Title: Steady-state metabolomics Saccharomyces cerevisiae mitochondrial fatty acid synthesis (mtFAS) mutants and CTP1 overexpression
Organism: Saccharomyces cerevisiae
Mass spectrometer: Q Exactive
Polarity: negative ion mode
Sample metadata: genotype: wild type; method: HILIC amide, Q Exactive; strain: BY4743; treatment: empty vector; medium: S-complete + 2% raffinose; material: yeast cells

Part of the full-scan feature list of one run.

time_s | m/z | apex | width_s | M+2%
778 | 141.019 | 1.8e6 | 9 | -
778 | 426.085 | 5.8e6 | 13 | -
778 | 113.025 | 7.8e6 | 31 | -
778 | 89.025 | 6.0e6 | 15 | -
778 | 143.035 | 5.9e6 | 27 | -
778 | 71.015 | 3.2e6 | 1 | -
778 | 243.044 | 2.8e6 | 7 | -
778 | 131.035 | 2.1e6 | 15 | -
778 | 926.248 | 2.0e6 | 5 | -
778 | 101.025 | 1.1e7 | 12 | -
778 | 323.098 | 5.7e6 | 29 | -
778 | 925.747 | 4.4e6 | 3 | -
778 | 83.014 | 2.3e6 | 6 | -
778 | 333.083 | 2.2e6 | 9 | -
778 | 106.041 | 2.1e6 | 1 | -
778 | 661.160 | 1.8e6 | 6 | -
778 | 647.144 | 1.5e6 | 7 | -
779 | 421.076 | 6.3e6 | 6 | -
779 | 505.989 | 2.2e6 | 6 | -
780 | 843.158 | 3.6e6 | 4 | 18
780 | 601.190 | 1.8e6 | 2 | -
780 | 407.124 | 1.7e6 | 3 | -
780 | 128.040 | 1.6e6 | 4 | -
780 | 73.029 | 1.5e6 | 50 | -
780 | 402.011 | 7.7e6 | 5 | -
780 | 241.012 | 5.2e6 | 8 | -
780 | 125.025 | 5.5e6 | 45 | -
780 | 71.014 | 3.9e6 | 30 | -
780 | 85.030 | 3.8e6 | 44 | -
780 | 305.088 | 2.4e6 | 13 | -
780 | 369.104 | 1.4e6 | 19 | -
781 | 725.230 | 7.6e6 | 6 | 13
781 | 134.048 | 5.2e6 | 24 | -
781 | 545.166 | 1.9e6 | 7 | -
781 | 368.999 | 1.7e6 | 8 | -
781 | 749.187 | 1.5e6 | 6 | -
781 | 95.014 | 1.5e6 | 38 | -
781 | 211.001 | 1.9e6 | 9 | -
781 | 258.038 | 4.0e6 | 11 | -
781 | 154.063 | 3.3e6 | 22 | -
781 | 129.020 | 1.9e6 | 64 | -
782 | 74.025 | 2.4e6 | 56 | -
783 | 87.009 | 3.6e6 | 47 | -
783 | 83.014 | 1.8e6 | 3 | -
783 | 376.945 | 1.8e6 | 9 | -
783 | 342.112 | 2.4e6 | 5 | -
783 | 387.115 | 2.0e6 | 6 | -
784 | 439.087 | 7.2e6 | 7 | -
784 | 482.961 | 2.1e6 | 6 | -
784 | 176.936 | 3.3e6 | 19 | -
784 | 259.016 | 1.4e6 | 7 | -
784 | 134.028 | 4.8e6 | 8 | -
785 | 173.009 | 2.2e6 | 17 | -
786 | 130.088 | 3.9e6 | 13 | -
786 | 442.017 | 7.8e6 | 7 | 3
786 | 383.120 | 1.9e6 | 17 | -
790 | 130.088 | 3.8e6 | 2 | -
790 | 128.040 | 1.5e6 | 41 | -
792 | 130.088 | 3.7e6 | 8 | -
792 | 141.020 | 1.7e6 | 73 | -
792 | 665.215 | 6.3e6 | 18 | 9
794 | 346.056 | 1.8e6 | 56 | -
798 | 196.895 | 6.2e6 | 37 | -
799 | 230.126 | 1.8e6 | 10 | -
799 | 178.885 | 7.4e6 | 36 | -
800 | 130.088 | 3.2e6 | 23 | -
801 | 502.178 | 3.0e6 | 8 | -
801 | 106.041 | 1.5e6 | 3 | -
801 | 600.149 | 1.4e6 | 8 | -
805 | 202.120 | 3.8e6 | 8 | -
812 | 763.189 | 1.4e6 | 7 | -
813 | 665.215 | 6.8e6 | 7 | 8
814 | 469.204 | 2.8e6 | 9 | -
818 | 340.125 | 2.1e6 | 12 | -
818 | 106.041 | 2.0e6 | 2 | -
818 | 438.103 | 7.5e6 | 12 | 5
821 | 497.210 | 4.7e6 | 10 | -
824 | 130.088 | 2.6e6 | 11 | -
831 | 469.204 | 6.4e6 | 13 | -
834 | 442.157 | 1.4e6 | 10 | -
834 | 710.237 | 5.8e6 | 7 | -
834 | 724.252 | 2.2e6 | 8 | 12
835 | 412.146 | 7.5e6 | 8 | -
835 | 73.806 | 2.6e6 | 6 | -
835 | 125.025 | 2.4e6 | 2 | -
835 | 762.207 | 9.5e6 | 9 | 9
835 | 96.970 | 6.4e6 | 1 | -
835 | 130.088 | 2.5e6 | 6 | -
835 | 700.208 | 1.9e6 | 7 | 29
836 | 96.970 | 6.5e6 | 4 | -
836 | 125.025 | 2.3e6 | 1 | -
838 | 125.025 | 2.3e6 | 6 | -
838 | 73.806 | 1.8e6 | 3 | -
839 | 455.189 | 1.6e6 | 12 | 5
844 | 96.970 | 6.9e6 | 7 | -
845 | 130.088 | 2.2e6 | 69 | -
845 | 125.025 | 2.1e6 | 62 | -
853 | 106.041 | 1.9e6 | 7 | -
865 | 101.025 | 2.9e6 | 4 | -
869 | 101.025 | 2.7e6 | 4 | -
883 | 194.906 | 5.2e6 | 71 | -
884 | 96.961 | 4.3e6 | 31 | -
888 | 116.929 | 4.5e6 | 76 | -
897 | 134.895 | 2.2e6 | 79 | -
905 | 125.025 | 1.5e6 | 17 | -
907 | 96.970 | 5.5e6 | 4 | -
915 | 175.061 | 3.2e6 | 28 | -
916 | 78.959 | 4.9e6 | 2 | -
917 | 130.088 | 1.9e6 | 12 | 26
918 | 154.063 | 4.3e6 | 5 | -
919 | 217.119 | 2.9e6 | 17 | -
920 | 101.025 | 1.4e6 | 2 | -
921 | 695.440 | 4.1e6 | 8 | 7
921 | 619.305 | 3.7e6 | 14 | -
922 | 114.056 | 1.9e6 | 6 | -
922 | 174.102 | 4.5e6 | 12 | -
922 | 132.080 | 1.6e6 | 11 | -
922 | 445.193 | 4.3e6 | 14 | -
923 | 96.970 | 8.2e6 | 16 | -
923 | 369.198 | 4.3e6 | 11 | -
923 | 348.220 | 1.6e6 | 8 | -
923 | 271.081 | 4.4e6 | 14 | -
924 | 385.172 | 2.7e6 | 13 | -
924 | 383.193 | 1.4e6 | 14 | -
924 | 341.192 | 1.4e6 | 9 | -
926 | 147.103 | 3.1e6 | 12 | -
926 | 145.105 | 5.5e6 | 3 | -
926 | 173.094 | 4.0e6 | 12 | -
926 | 146.105 | 1.5e6 | 11 | -
926 | 146.096 | 6.1e6 | 13 | -
926 | 173.111 | 2.1e6 | 7 | -
927 | 96.970 | 7.2e6 | 2 | -
927 | 130.088 | 2.4e6 | 25 | -
927 | 145.094 | 7.9e6 | 3 | -
928 | 147.105 | 1.6e6 | 11 | -
929 | 145.107 | 2.1e6 | 3 | -
929 | 111.009 | 1.4e6 | 8 | -
930 | 145.106 | 4.0e6 | 5 | -
931 | 78.959 | 5.2e6 | 3 | -
931 | 131.087 | 4.7e6 | 1 | -
931 | 111.009 | 1.7e6 | 2 | -
931 | 145.094 | 5.2e6 | 1 | -
931 | 478.168 | 2.1e6 | 26 | -
932 | 154.063 | 5.9e6 | 19 | -
932 | 111.009 | 2.4e6 | 2 | -
934 | 96.970 | 7.1e6 | 7 | -
934 | 111.009 | 2.4e6 | 2 | -
935 | 145.094 | 3.0e6 | 1 | -
935 | 146.046 | 2.7e6 | 28 | -
935 | 132.031 | 2.6e6 | 24 | -
937 | 78.959 | 4.8e6 | 3 | -
937 | 131.087 | 1.8e6 | 4 | -
938 | 111.009 | 3.7e6 | 3 | -
939 | 78.959 | 4.4e6 | 3 | -
941 | 96.970 | 6.0e6 | 2 | -
941 | 78.959 | 4.7e6 | 2 | -
941 | 194.906 | 6.0e6 | 17 | -
943 | 96.970 | 6.9e6 | 3 | -
943 | 128.036 | 5.7e6 | 30 | -
943 | 124.041 | 2.3e6 | 162 | -
944 | 98.025 | 1.9e6 | 2 | -
944 | 133.015 | 2.2e6 | 17 | -
945 | 78.959 | 4.8e6 | 1 | -
947 | 75.009 | 2.9e6 | 2 | -
949 | 78.959 | 2.2e6 | 1 | -
949 | 75.009 | 3.2e6 | 1 | -
951 | 78.959 | 4.6e6 | 8 | -
952 | 75.009 | 2.8e6 | 2 | -
954 | 111.009 | 7.4e6 | 4 | -
954 | 134.895 | 2.4e6 | 3 | -
954 | 96.961 | 1.8e6 | 15 | -
954 | 178.885 | 1.5e6 | 9 | -
955 | 75.009 | 3.8e6 | 1 | -
955 | 98.025 | 2.2e6 | 1 | -
956 | 96.970 | 5.5e6 | 8 | -
956 | 134.048 | 2.5e6 | 73 | -
957 | 75.009 | 3.3e6 | 2 | -
961 | 75.009 | 2.5e6 | 2 | -
962 | 96.961 | 1.6e6 | 7 | -
962 | 130.088 | 1.5e6 | 14 | -
962 | 78.959 | 2.0e6 | 2 | -
963 | 75.009 | 2.3e6 | 1 | -
966 | 134.895 | 2.7e6 | 2 | -
966 | 75.009 | 3.0e6 | 2 | -
969 | 75.009 | 3.3e6 | 1 | -
969 | 98.025 | 2.2e6 | 2 | -
971 | 469.204 | 1.4e6 | 1 | 6
972 | 75.009 | 3.2e6 | 3 | -
976 | 75.009 | 2.8e6 | 2 | -
977 | 96.970 | 4.2e6 | 4 | -
977 | 101.025 | 1.6e6 | 5 | -
979 | 78.959 | 4.5e6 | 3 | -
979 | 75.009 | 3.7e6 | 2 | -
979 | 96.961 | 1.4e6 | 10 | -
981 | 78.959 | 2.3e6 | 1 | -
983 | 75.009 | 3.4e6 | 3 | -
983 | 98.025 | 2.2e6 | 8 | -
984 | 98.025 | 1.8e6 | 2 | -
985 | 134.895 | 2.5e6 | 3 | -
985 | 194.906 | 6.2e6 | 3 | -
989 | 124.041 | 1.9e6 | 6 | -
989 | 75.009 | 3.1e6 | 2 | -
989 | 98.025 | 2.5e6 | 2 | -
989 | 85.005 | 1.5e6 | 3 | -
989 | 96.961 | 1.5e6 | 21 | -
992 | 75.009 | 3.4e6 | 1 | -
992 | 98.025 | 2.2e6 | 2 | -
993 | 96.970 | 3.9e6 | 6 | -
994 | 75.009 | 3.2e6 | 1 | -
999 | 98.025 | 2.2e6 | 6 | -
999 | 85.005 | 1.5e6 | 8 | -
1000 | 75.009 | 3.6e6 | 3 | -
1001 | 111.009 | 2.8e6 | 2 | -
1003 | 96.970 | 4.1e6 | 4 | -
1004 | 116.929 | 5.7e6 | 4 | -
1005 | 194.906 | 8.8e6 | 4 | -
1005 | 78.959 | 3.4e6 | 13 | -
1005 | 111.009 | 3.4e6 | 3 | -
1005 | 134.895 | 2.9e6 | 4 | -
1005 | 201.026 | 2.0e6 | 4 | -
1006 | 75.009 | 3.9e6 | 2 | -
1006 | 98.025 | 2.1e6 | 5 | -
1007 | 134.895 | 2.5e6 | 2 | -
1014 | 75.009 | 3.4e6 | 6 | -
1015 | 75.009 | 2.5e6 | 1 | -
1017 | 117.020 | 1.6e6 | 1 | -
1017 | 75.009 | 2.6e6 | 2 | -
1018 | 96.970 | 3.3e6 | 1 | -
1019 | 96.970 | 3.7e6 | 1 | -
1022 | 75.009 | 3.6e6 | 2 | -
1022 | 194.906 | 8.7e6 | 2 | -
1022 | 111.009 | 3.2e6 | 2 | -
1022 | 134.895 | 2.7e6 | 2 | -
1022 | 272.883 | 1.7e6 | 2 | -
1022 | 195.906 | 1.4e6 | 2 | -
1025 | 194.906 | 9.7e6 | 2 | -
1025 | 272.883 | 2.0e6 | 2 | -
1025 | 195.906 | 1.5e6 | 2 | -
1026 | 75.009 | 3.6e6 | 1 | -
1027 | 191.020 | 7.4e6 | 3 | -
1027 | 96.970 | 3.6e6 | 5 | -
1027 | 175.061 | 1.4e6 | 3 | -
1030 | 75.009 | 2.3e6 | 2 | -
1031 | 195.906 | 1.4e6 | 6 | -
1033 | 75.009 | 4.2e6 | 1 | -
1035 | 111.009 | 2.7e6 | 3 | -
1035 | 134.895 | 2.5e6 | 6 | -
1035 | 75.009 | 3.5e6 | 1 | -
1036 | 75.009 | 3.5e6 | 1 | -
1036 | 98.025 | 1.9e6 | 2 | -
1037 | 96.970 | 3.8e6 | 7 | -
1037 | 195.906 | 1.7e6 | 3 | -
1039 | 191.020 | 7.4e6 | 3 | -
1039 | 124.041 | 1.7e6 | 11 | -
1041 | 116.929 | 5.8e6 | 1 | -
1041 | 96.970 | 3.8e6 | 10 | -
1041 | 78.959 | 3.7e6 | 25 | -
1041 | 111.009 | 3.0e6 | 1 | -
1042 | 75.009 | 3.8e6 | 1 | -
1044 | 134.895 | 3.2e6 | 3 | -
1044 | 195.906 | 1.9e6 | 4 | -
1045 | 124.041 | 1.6e6 | 75 | -
1046 | 75.009 | 2.9e6 | 2 | -
1048 | 191.020 | 6.3e6 | 1 | -
1048 | 96.970 | 3.5e6 | 17 | -
1049 | 272.883 | 2.9e6 | 2 | -
1049 | 75.009 | 3.4e6 | 2 | -
1053 | 75.009 | 3.0e6 | 2 | -
1054 | 194.906 | 9.1e6 | 5 | 2
1054 | 191.020 | 4.6e6 | 6 | 2
1054 | 272.883 | 2.1e6 | 5 | -
1054 | 134.895 | 2.0e6 | 8 | -
1054 | 195.906 | 1.4e6 | 5 | -
1056 | 75.009 | 2.8e6 | 2 | -
1057 | 75.009 | 1.9e6 | 1 | -
1058 | 75.009 | 3.0e6 | 3 | -
1065 | 75.009 | 2.7e6 | 3 | -
1069 | 75.009 | 3.0e6 | 2 | -
1070 | 116.929 | 6.3e6 | 2 | -
1070 | 272.883 | 2.8e6 | 2 | -
1070 | 134.895 | 2.6e6 | 1 | -
1070 | 195.906 | 2.0e6 | 1 | -
1074 | 96.970 | 3.3e6 | 11 | -
1076 | 75.009 | 3.0e6 | 1 | -
1077 | 116.929 | 6.7e6 | 5 | -
1077 | 272.883 | 3.1e6 | 1 | -
1077 | 134.895 | 2.4e6 | 2 | -
1077 | 195.906 | 1.9e6 | 2 | -
1080 | 75.009 | 3.5e6 | 3 | -
1083 | 96.970 | 2.9e6 | 6 | -
1090 | 134.895 | 2.5e6 | 2 | -
1090 | 272.883 | 2.5e6 | 2 | -
1090 | 195.906 | 1.8e6 | 2 | -
1092 | 98.025 | 1.4e6 | 9 | -
1095 | 96.970 | 2.4e6 | 13 | -
1097 | 75.009 | 2.9e6 | 2 | -
1098 | 272.883 | 1.9e6 | 7 | -
1098 | 134.895 | 1.7e6 | 3 | -
1098 | 195.906 | 1.4e6 | 4 | -
1101 | 75.009 | 2.5e6 | 1 | -
1107 | 78.959 | 1.8e6 | 6 | -
1107 | 134.895 | 2.4e6 | 2 | -
1107 | 272.883 | 2.3e6 | 2 | -
1113 | 78.959 | 1.5e6 | 1 | -
1118 | 78.959 | 1.7e6 | 3 | -
1119 | 75.009 | 1.8e6 | 2 | -
1122 | 78.959 | 1.6e6 | 2 | -
1125 | 75.009 | 1.7e6 | 5 | -
1125 | 134.895 | 1.5e6 | 4 | -
1131 | 78.959 | 1.6e6 | 6 | -
1135 | 96.970 | 1.6e6 | 18 | -
1135 | 78.959 | 1.4e6 | 3 | -
1160 | 75.009 | 1.4e6 | 4 | -
1188 | 75.009 | 1.4e6 | 3 | -
1196 | 75.009 | 1.4e6 | 4 | -
